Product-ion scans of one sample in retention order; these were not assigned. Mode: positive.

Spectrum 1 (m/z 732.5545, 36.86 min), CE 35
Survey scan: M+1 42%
- Abundant [over 25%]: 496.195 / 478.291 / 476.322 / 504.224
- Less abundant [5 to 25%]: 450.367 / 549.246 / 590.542 / 587.934 / 570.597 / 670.268 / 408.102 / 569.236 / 611.172 / 551.969

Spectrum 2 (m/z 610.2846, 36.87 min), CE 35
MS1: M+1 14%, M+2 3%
- Abundant [over 25%]: 448.205 / 397.242 / 449.209
- Less abundant [5 to 25%]: 577.228 / 398.314 / 195.175 / 436.106 / 365.223 / 368.206 / 236.208 / 578.254
- Low abundance [up to 5%]: 366.336 / 174.105 / 224.196

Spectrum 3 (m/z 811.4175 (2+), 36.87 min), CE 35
- Abundant [over 25%]: 680.037 / 736.308 / 737.007 / 666.096 / 1164.462 / 788.052 / 722.566
- Less abundant [5 to 25%]: 1165.484 / 680.994 / 1221.490 / 1065.379 / 727.696 / 1222.473 / 793.091

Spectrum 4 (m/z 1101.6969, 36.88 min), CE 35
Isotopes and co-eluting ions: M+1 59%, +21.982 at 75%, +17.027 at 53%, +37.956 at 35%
- Abundant [over 25%]: 665.205 / 647.261 / 1083.456
- Less abundant [5 to 25%]: 1043.530 / 607.334 / 485.233 / 486.191 / 339.101 / 892.185
- Low abundance [up to 5%]: 891.207 / 504.251 / 988.220 / 970.359 / 514.050

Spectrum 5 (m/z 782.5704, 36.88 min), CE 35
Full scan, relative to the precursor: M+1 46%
- Abundant [over 25%]: 526.187 / 478.296 / 708.006 / 708.855 / 496.338 / 651.506 / 760.030 / 699.529
- Less abundant [5 to 25%]: 572.584 / 723.486 / 467.108 / 682.995 / 722.648 / 570.035

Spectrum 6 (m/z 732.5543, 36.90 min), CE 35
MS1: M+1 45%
- Abundant [over 25%]: 478.298 / 476.364 / 591.351 / 468.394 / 714.122 / 651.234 / 504.172 / 358.804 / 496.273
- Less abundant [5 to 25%]: 525.941 / 571.237 / 570.611 / 477.095 / 587.810

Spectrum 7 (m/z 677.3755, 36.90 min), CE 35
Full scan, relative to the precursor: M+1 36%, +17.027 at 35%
- Abundant [over 25%]: 615.169 / 283.228 / 564.557 / 573.179 / 659.531 / 661.217 / 543.507 / 551.276 / 494.207 / 334.134 / 476.193 / 578.645 / 647.304 / 537.473

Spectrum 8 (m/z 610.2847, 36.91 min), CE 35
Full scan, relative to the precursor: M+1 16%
- Abundant [over 25%]: 448.182 / 397.205
- Less abundant [5 to 25%]: 577.224 / 398.192 / 449.265 / 195.099 / 436.170 / 365.272 / 236.228 / 368.154 / 578.268
- Low abundance [up to 5%]: 366.275 / 174.156 / 224.206

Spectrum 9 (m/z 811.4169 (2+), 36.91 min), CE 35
- Abundant [over 25%]: 736.555 / 680.047
- Less abundant [5 to 25%]: 1164.486 / 737.498 / 666.466 / 665.808 / 1165.497 / 788.083 / 680.991 / 1221.496 / 722.994 / 1065.434 / 1222.483 / 793.058

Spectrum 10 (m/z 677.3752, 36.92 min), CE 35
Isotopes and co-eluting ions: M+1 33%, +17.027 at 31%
- Abundant [over 25%]: 551.635 / 579.406 / 583.236 / 543.399
- Less abundant [5 to 25%]: 479.214 / 515.586 / 465.314 / 618.464 / 343.011 / 658.710

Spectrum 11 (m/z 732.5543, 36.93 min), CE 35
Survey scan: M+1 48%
- Abundant [over 25%]: 478.135 / 468.312 / 496.322 / 569.157 / 570.320 / 476.292 / 551.363 / 603.948
- Less abundant [5 to 25%]: 333.186 / 590.502 / 553.399 / 273.265 / 611.272 / 504.445

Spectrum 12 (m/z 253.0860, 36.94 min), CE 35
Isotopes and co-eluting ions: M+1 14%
- Abundant [over 25%]: 151.127
- Less abundant [5 to 25%]: 238.175 / 225.256 / 129.124 / 185.177
- Low abundance [up to 5%]: 197.060 / 179.125 / 152.106

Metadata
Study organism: Spinacia oleracea
Acquired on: LTQ-FT (Thermo Fisher Scientific)
This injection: tissue: leaf; organism: Spinacia oleracea; cultivar: Wasesaradaakari; treatment: UV cut film
Accession: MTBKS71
